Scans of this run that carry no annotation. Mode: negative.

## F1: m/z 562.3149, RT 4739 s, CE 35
# m/z|RA
277.403|1
502.346|100
503.331|3

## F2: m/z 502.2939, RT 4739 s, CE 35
# m/z|RA
242.139|2
277.240|100
441.367|2
459.342|4
460.454|1

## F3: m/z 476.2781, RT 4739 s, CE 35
# m/z|RA
214.111|2
279.310|100
280.273|42

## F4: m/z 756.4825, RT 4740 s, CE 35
# m/z|RA
239.230|25
277.242|37
279.294|5
431.376|3
476.291|2
502.385|100
681.390|2
688.511|2
697.468|1
706.535|1
712.627|2
726.526|1
737.688|3
738.564|2

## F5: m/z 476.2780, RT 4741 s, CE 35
# m/z|RA
214.123|2
279.263|100
280.277|29

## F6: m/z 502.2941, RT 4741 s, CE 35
# m/z|RA
242.206|2
277.242|100
441.502|1
459.438|4

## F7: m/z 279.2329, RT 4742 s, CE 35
# m/z|RA
96.965|2
235.286|3
237.216|2
243.243|4
259.241|4
260.270|1
261.255|100

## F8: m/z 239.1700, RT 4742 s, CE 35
# m/z|RA
139.186|1
177.186|43
179.161|100
183.116|1
193.032|2
195.191|9
221.267|15

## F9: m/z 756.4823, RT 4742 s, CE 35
# m/z|RA
239.157|31
277.301|34
438.066|1
476.338|3
478.251|1
502.364|100
516.499|2
573.522|1
601.281|2
641.077|1
697.322|2
711.665|2
712.489|3
738.669|3

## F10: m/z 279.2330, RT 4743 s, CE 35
# m/z|RA
243.231|3
243.980|2
251.246|3
261.306|100

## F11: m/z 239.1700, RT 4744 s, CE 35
# m/z|RA
96.865|2
176.085|2
177.166|70
179.162|100
195.061|10
211.201|8
221.205|26
222.990|2

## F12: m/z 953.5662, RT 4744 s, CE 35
# m/z|RA
279.218|23
295.294|14
474.103|17
476.281|28
558.494|20
622.560|14
822.642|31
841.841|14
908.806|19
909.728|100
922.700|11
923.543|22
934.844|13
935.737|78

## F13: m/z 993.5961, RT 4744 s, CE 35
# m/z|RA
279.241|8
290.062|2
476.320|100
477.206|2
685.659|2
731.418|2
891.315|1
907.827|3
939.282|2
949.306|10
950.209|2
956.971|2
961.264|1
975.183|5

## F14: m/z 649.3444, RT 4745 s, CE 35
# m/z|RA
279.251|4
323.200|7
341.150|42
473.741|1
603.263|100
618.560|2
619.466|1
630.697|1

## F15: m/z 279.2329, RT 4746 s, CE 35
# m/z|RA
121.072|1
233.276|2
251.103|1
259.313|5
261.272|100

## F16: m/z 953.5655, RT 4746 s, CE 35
# m/z|RA
476.517|100
484.308|38
677.217|14
694.167|15
822.577|17
835.405|20
855.279|21
893.494|29
908.488|33
909.690|73
922.506|21
934.615|23
935.517|80
943.498|15

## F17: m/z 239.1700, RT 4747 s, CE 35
# m/z|RA
71.035|1
123.129|2
169.189|1
177.191|61
179.101|100
193.218|2
195.117|14
197.164|1
221.114|4
223.031|1

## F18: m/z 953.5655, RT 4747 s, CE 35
# m/z|RA
279.108|17
476.351|17
593.318|15
594.900|19
742.203|23
795.592|15
812.586|26
877.131|35
881.046|19
909.597|20
910.662|61
922.458|15
923.463|22
936.494|100

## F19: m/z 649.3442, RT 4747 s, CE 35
# m/z|RA
279.333|2
323.138|7
341.202|33
603.176|100
605.440|2

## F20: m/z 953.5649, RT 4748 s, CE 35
# m/z|RA
279.311|36
476.319|100
706.666|24
779.477|25
809.920|24
841.562|33
893.697|31
908.637|94
909.570|80
922.489|35
929.556|57
931.784|22
934.575|53
935.457|80

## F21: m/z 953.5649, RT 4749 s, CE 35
# m/z|RA
477.333|75
478.002|35
505.966|39
622.408|49
729.487|32
742.440|58
826.980|44
905.900|33
908.410|43
909.852|64
910.663|60
920.678|44
935.977|100
936.669|42

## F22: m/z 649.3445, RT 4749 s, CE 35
# m/z|RA
279.302|3
323.123|6
341.232|35
603.220|100

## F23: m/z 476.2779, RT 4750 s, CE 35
# m/z|RA
214.090|2
279.335|39
280.288|100
281.283|20

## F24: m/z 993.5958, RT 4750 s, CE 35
# m/z|RA
279.341|9
476.311|100
477.393|2
631.313|2
897.476|2
904.870|4
931.440|3
948.670|3
949.874|2
962.705|2
963.573|2
974.442|3
975.599|10
976.757|2

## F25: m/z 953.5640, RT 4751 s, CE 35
# m/z|RA
522.517|18
597.668|27
607.572|13
707.614|19
866.481|22
880.763|16
894.501|20
909.765|73
910.776|100
922.022|31
928.805|21
932.536|13
936.648|43
939.486|18

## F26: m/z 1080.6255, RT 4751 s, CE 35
# m/z|RA
505.364|15
566.030|8
629.531|15
660.451|17
747.594|10
755.097|11
779.362|21
788.718|16
801.501|40
899.703|25
1014.466|35
1036.791|100
1062.171|42
1062.869|20

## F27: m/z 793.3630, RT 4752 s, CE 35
# m/z|RA
314.801|4
477.307|16
515.547|4
551.260|47
569.156|30
621.424|9
632.538|3
701.533|4
719.537|100
720.492|6
731.858|6
749.644|5
762.396|7
763.611|10

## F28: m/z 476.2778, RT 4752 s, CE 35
# m/z|RA
214.134|2
279.302|40
280.285|100
281.310|21

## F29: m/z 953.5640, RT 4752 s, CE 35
# m/z|RA
289.172|35
418.327|20
570.529|20
637.424|25
784.830|51
849.765|25
850.444|33
885.588|25
893.205|46
911.023|100
911.631|40
925.343|76
937.570|53
940.282|30

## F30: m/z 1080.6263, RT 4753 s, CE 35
# m/z|RA
432.241|29
476.688|27
738.910|14
746.310|19
761.412|20
797.471|23
924.442|29
965.149|10
979.755|19
1027.812|12
1035.809|47
1036.760|100
1040.595|15
1062.488|31

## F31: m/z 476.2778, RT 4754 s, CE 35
# m/z|RA
279.284|59
280.301|100
281.287|75

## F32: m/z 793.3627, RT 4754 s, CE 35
# m/z|RA
315.147|5
459.314|3
477.195|19
495.221|2
551.333|49
569.229|24
632.570|5
661.602|3
719.418|100
732.312|6
748.529|3
749.576|4
774.607|7
775.541|4

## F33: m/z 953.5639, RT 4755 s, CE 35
# m/z|RA
476.427|41
477.460|34
507.219|24
629.703|19
666.673|21
782.645|25
843.708|21
885.509|35
903.132|35
910.931|53
911.671|69
925.971|23
936.628|46
937.517|100

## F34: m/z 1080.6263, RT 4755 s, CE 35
# m/z|RA
413.488|55
476.061|42
486.506|24
604.467|55
697.273|100
803.505|35
945.595|29
1006.817|63
1019.651|79
1037.085|81
1037.851|24
1048.992|30
1063.686|20
1064.366|37

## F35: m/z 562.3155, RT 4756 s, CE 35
# m/z|RA
277.265|2
476.389|1
477.358|1
502.335|100
517.512|1

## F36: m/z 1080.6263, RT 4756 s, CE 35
# m/z|RA
612.625|19
696.654|52
752.717|26
915.836|17
964.819|68
987.586|35
1003.616|39
1032.598|16
1035.717|62
1036.699|100
1049.874|30
1050.687|17
1062.656|93
1064.158|95

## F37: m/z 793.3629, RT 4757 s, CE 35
# m/z|RA
315.271|3
477.289|18
551.362|49
569.246|12
701.512|2
719.339|100
720.302|2
732.425|4
748.608|6
749.635|4
761.466|2
762.748|3
774.589|4
775.468|7

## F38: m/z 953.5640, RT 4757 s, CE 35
# m/z|RA
335.012|21
476.472|55
477.690|20
529.145|25
671.662|28
729.593|20
792.203|21
827.204|26
859.617|24
893.721|22
910.670|62
911.559|82
921.580|22
937.561|100

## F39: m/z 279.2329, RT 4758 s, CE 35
# m/z|RA
82.914|2
97.116|2
205.262|1
243.253|3
244.003|2
261.226|100
262.302|31

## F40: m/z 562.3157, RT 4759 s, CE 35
# m/z|RA
277.313|3
476.484|1
502.306|100

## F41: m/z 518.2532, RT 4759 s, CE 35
# m/z|RA
153.010|4
413.359|2
431.341|100

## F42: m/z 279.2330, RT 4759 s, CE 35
# m/z|RA
82.972|2
169.215|1
183.150|1
206.130|1
233.115|2
244.063|4
259.234|6
261.266|100
262.250|63

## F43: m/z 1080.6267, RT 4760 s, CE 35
# m/z|RA
562.672|13
707.071|28
766.704|11
785.487|14
797.896|24
841.508|29
900.546|9
973.793|22
1035.000|14
1036.809|100
1037.847|44
1050.816|32
1059.405|22
1063.520|12

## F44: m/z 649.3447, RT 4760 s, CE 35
# m/z|RA
323.119|8
324.223|9
341.205|50
342.258|15
391.171|1
418.421|1
567.530|2
603.292|23
604.222|100
605.398|2
606.483|1
631.556|2
632.398|3
641.355|1

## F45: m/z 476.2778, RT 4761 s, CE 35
# m/z|RA
214.068|2
279.252|100

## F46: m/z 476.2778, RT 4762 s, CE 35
# m/z|RA
214.234|2
279.278|100
280.298|24

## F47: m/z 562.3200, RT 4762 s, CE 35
# m/z|RA
277.264|1
461.486|1
476.400|2
502.295|100
517.550|2
544.424|1

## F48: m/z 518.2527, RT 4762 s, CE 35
# m/z|RA
152.904|4
413.375|2
431.294|100

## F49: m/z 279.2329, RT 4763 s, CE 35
# m/z|RA
83.001|3
97.047|1
208.076|2
211.072|2
219.182|2
243.268|3
244.012|4
259.208|4
260.260|3
261.253|100
262.317|46
265.083|2

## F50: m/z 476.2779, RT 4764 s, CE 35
# m/z|RA
214.094|2
279.258|100

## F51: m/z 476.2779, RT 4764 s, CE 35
# m/z|RA
214.076|2
279.284|100
280.267|36

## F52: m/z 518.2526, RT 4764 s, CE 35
# m/z|RA
152.935|3
413.446|1
431.294|100

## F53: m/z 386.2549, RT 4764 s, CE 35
# m/z|RA
127.992|35
144.021|1
146.077|2
170.043|20
188.108|3
257.275|31
338.374|1
340.017|2
341.318|8
342.304|26
350.378|3
356.316|100
368.301|48

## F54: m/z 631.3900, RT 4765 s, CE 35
# m/z|RA
435.443|35
439.480|10
455.454|100
467.298|28
477.370|18
487.388|12
493.374|10
555.529|32
563.784|10
566.015|11
571.372|13
586.927|21
601.626|11
613.083|34

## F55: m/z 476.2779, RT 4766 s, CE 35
# m/z|RA
214.144|1
279.248|100

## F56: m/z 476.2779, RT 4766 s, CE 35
# m/z|RA
214.178|1
279.271|100
280.303|19

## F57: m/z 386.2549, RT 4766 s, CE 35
# m/z|RA
127.941|50
146.031|2
170.035|18
188.084|4
257.279|41
299.314|2
324.269|8
338.236|1
341.303|7
342.401|31
350.273|4
356.421|100
367.720|4
368.353|56

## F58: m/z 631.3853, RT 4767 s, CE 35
# m/z|RA
323.400|12
391.322|13
407.484|66
409.065|11
435.377|33
455.429|100
487.552|16
497.484|12
571.458|12
585.500|13
587.472|17
594.795|11
613.490|42
622.277|18

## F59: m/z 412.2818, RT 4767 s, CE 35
# m/z|RA
127.056|19
144.941|16
158.045|4
166.046|7
167.084|20
184.048|21
227.223|3
266.194|60
283.307|5
350.296|18
351.236|3
367.767|4
368.379|38
394.405|100

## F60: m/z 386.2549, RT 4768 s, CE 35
# m/z|RA
127.908|66
144.095|3
146.036|3
170.067|31
188.099|8
257.224|65
299.320|2
324.397|8
338.234|1
342.349|41
350.380|4
356.437|100
368.267|81

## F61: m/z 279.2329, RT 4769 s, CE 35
# m/z|RA
96.997|3
187.124|1
233.140|3
235.258|3
237.277|1
243.290|7
243.895|1
258.730|1
261.276|100

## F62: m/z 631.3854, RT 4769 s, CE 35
# m/z|RA
407.415|54
423.491|14
435.531|56
453.459|12
455.451|100
465.498|9
513.462|18
525.516|7
543.180|8
543.805|9
555.680|25
586.426|15
600.782|12
613.284|53

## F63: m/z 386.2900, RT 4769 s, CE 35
# m/z|RA
127.973|72
143.947|1
145.997|4
170.045|28
188.121|7
257.230|60
299.320|3
338.416|2
341.411|7
342.367|42
350.360|5
356.340|100
368.243|81

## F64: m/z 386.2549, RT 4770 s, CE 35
# m/z|RA
127.944|62
129.011|5
146.020|3
169.988|28
171.118|2
188.141|7
257.251|50
258.298|10
342.319|38
343.298|11
350.345|4
356.347|100
368.243|72
369.332|22

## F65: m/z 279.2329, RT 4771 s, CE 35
# m/z|RA
83.100|8
108.993|6
125.006|6
138.969|6
172.125|11
196.019|7
197.244|13
225.247|10
235.123|100
237.195|20
244.008|11
251.307|16
259.234|83
263.828|4

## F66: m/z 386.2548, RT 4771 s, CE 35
# m/z|RA
128.056|69
129.000|5
146.059|3
170.087|29
171.015|4
188.055|7
257.305|46
258.248|14
324.372|7
342.326|43
343.352|13
356.380|100
368.254|73
369.247|31

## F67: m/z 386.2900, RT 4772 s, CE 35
# m/z|RA
127.998|82
143.959|2
146.029|4
169.969|41
188.092|8
201.184|1
257.242|75
341.230|5
342.301|52
350.426|8
356.360|85
368.256|100

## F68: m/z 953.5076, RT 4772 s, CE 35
# m/z|RA
499.529|18
567.480|35
613.492|7
639.340|5
657.569|50
753.425|8
807.517|28
891.439|32
893.463|12
908.464|8
909.570|20
914.491|7
917.953|10
935.653|100

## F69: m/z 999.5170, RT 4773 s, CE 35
# m/z|RA
391.152|33
631.313|49
641.404|38
670.409|36
717.623|51
822.898|51
941.435|58
955.694|65
965.250|50
968.375|93
969.655|67
977.414|44
981.816|77
983.142|100

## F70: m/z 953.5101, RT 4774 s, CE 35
# m/z|RA
479.436|9
499.554|17
567.483|16
639.318|10
657.473|73
745.430|27
759.165|7
807.704|13
891.439|38
908.692|10
909.566|9
930.932|7
934.793|9
935.508|100

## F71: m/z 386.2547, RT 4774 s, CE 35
# m/z|RA
127.958|83
129.045|8
169.974|36
170.998|4
188.125|6
257.224|64
258.308|18
342.307|44
343.343|22
350.396|6
356.364|97
357.431|28
368.300|100
369.279|30

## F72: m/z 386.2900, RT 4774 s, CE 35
# m/z|RA
127.954|85
144.149|1
146.096|6
169.983|32
188.016|7
257.300|71
324.300|8
338.336|2
341.320|6
342.397|48
350.284|5
356.341|91
368.235|100

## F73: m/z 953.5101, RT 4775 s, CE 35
# m/z|RA
479.382|27
480.300|15
499.351|34
500.420|11
568.320|10
657.697|61
658.447|47
745.565|32
746.639|12
807.548|10
891.460|38
892.405|25
935.485|100
936.531|80

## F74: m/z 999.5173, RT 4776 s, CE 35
# m/z|RA
512.460|17
540.305|47
565.035|63
574.085|29
657.502|27
812.788|36
826.280|22
857.604|84
901.435|39
941.378|44
955.486|68
963.065|20
977.379|100
981.827|46

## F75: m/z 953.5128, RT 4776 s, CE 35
# m/z|RA
479.509|15
499.477|20
541.543|6
567.578|18
595.709|5
639.422|12
657.486|61
675.519|4
745.410|26
807.525|27
891.572|26
893.524|8
909.407|15
935.482|100

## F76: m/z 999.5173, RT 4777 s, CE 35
# m/z|RA
439.198|23
445.331|21
555.327|33
613.672|19
709.488|25
730.402|58
790.436|34
929.755|27
956.132|37
956.896|100
970.632|21
981.813|79
982.489|44
985.246|47

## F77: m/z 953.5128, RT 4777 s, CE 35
# m/z|RA
479.531|17
499.499|43
567.491|28
568.442|14
639.278|11
657.441|66
658.639|31
745.300|22
746.478|15
807.527|12
891.405|36
892.527|13
935.443|100
936.432|78

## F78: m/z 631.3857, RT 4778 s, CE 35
# m/z|RA
278.733|20
407.288|31
435.437|36
455.474|50
456.430|100
516.625|20
556.425|46
560.243|20
586.087|23
587.460|23
607.064|22
613.389|21
614.508|65
623.033|28

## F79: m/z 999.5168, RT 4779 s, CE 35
# m/z|RA
476.577|25
676.149|83
698.735|33
730.055|100
838.982|28
884.287|29
923.021|20
938.682|24
941.980|43
955.771|76
956.760|78
964.358|23
978.251|32
982.326|64

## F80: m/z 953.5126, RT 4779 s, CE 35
# m/z|RA
479.455|15
499.552|38
500.443|19
567.621|36
657.452|81
658.465|49
745.447|18
746.448|20
763.271|13
807.639|13
891.843|24
909.706|12
935.422|100
936.526|49

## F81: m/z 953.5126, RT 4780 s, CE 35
# m/z|RA
436.357|20
499.494|13
500.532|13
568.492|27
657.424|19
658.443|25
659.606|31
841.473|17
892.527|27
893.534|14
910.427|14
911.512|14
936.456|100
937.554|56

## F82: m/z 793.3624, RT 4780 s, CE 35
# m/z|RA
477.299|35
486.763|9
551.320|51
569.147|30
701.395|8
719.417|100
720.154|14
728.436|6
732.192|6
733.174|8
748.524|21
772.814|7
774.415|11
775.454|29

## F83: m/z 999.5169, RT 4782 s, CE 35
# m/z|RA
372.454|30
394.252|21
441.228|21
625.407|26
715.584|22
717.809|21
740.354|20
756.989|100
809.433|71
882.746|45
919.118|22
955.735|34
956.724|56
982.509|35

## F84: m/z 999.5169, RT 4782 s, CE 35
# m/z|RA
419.356|17
540.419|28
635.634|25
683.393|38
734.851|25
737.699|34
925.427|51
941.492|30
955.067|28
957.116|37
957.923|20
962.550|18
982.981|100
983.680|20

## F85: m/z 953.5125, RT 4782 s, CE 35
# m/z|RA
500.542|11
568.415|20
569.395|10
596.679|19
657.568|21
658.650|50
659.496|23
747.442|10
808.865|15
893.449|22
910.709|18
911.431|14
936.597|100
937.619|59

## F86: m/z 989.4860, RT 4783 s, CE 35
# m/z|RA
668.345|3
738.870|3
743.427|2
758.083|2
816.390|3
844.433|3
892.168|2
907.587|3
929.701|3
944.538|7
945.143|7
945.807|7
953.479|100
958.621|2

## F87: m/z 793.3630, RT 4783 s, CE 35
# m/z|RA
477.273|41
551.246|74
569.386|16
691.316|9
719.498|100
731.753|18
732.619|12
733.423|10
748.018|8
749.796|11
762.780|9
763.789|10
775.322|20
778.613|10

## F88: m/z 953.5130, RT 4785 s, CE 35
# m/z|RA
499.963|11
501.600|11
569.513|15
614.457|14
657.555|20
658.727|33
659.569|34
747.325|18
866.246|11
892.270|11
893.375|23
911.652|25
936.607|92
937.549|100

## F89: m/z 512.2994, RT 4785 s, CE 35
# m/z|RA
452.328|100
476.186|1
494.411|1

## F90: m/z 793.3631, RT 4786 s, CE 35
# m/z|RA
477.077|33
495.384|5
551.330|61
569.368|14
718.837|7
719.462|100
720.562|8
731.890|7
732.912|7
748.589|13
749.543|4
771.043|5
774.907|9
775.568|7

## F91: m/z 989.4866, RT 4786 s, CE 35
# m/z|RA
451.685|3
477.292|3
504.248|3
555.324|4
798.191|4
816.772|4
871.876|3
913.360|3
944.697|6
945.831|5
953.613|100
971.000|14
971.606|4
974.371|3

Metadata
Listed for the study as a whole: food metagenome, blank sample
MS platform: LTQ-FT (Thermo Fisher Scientific)
Run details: organism: food metagenome; food: Natto
Data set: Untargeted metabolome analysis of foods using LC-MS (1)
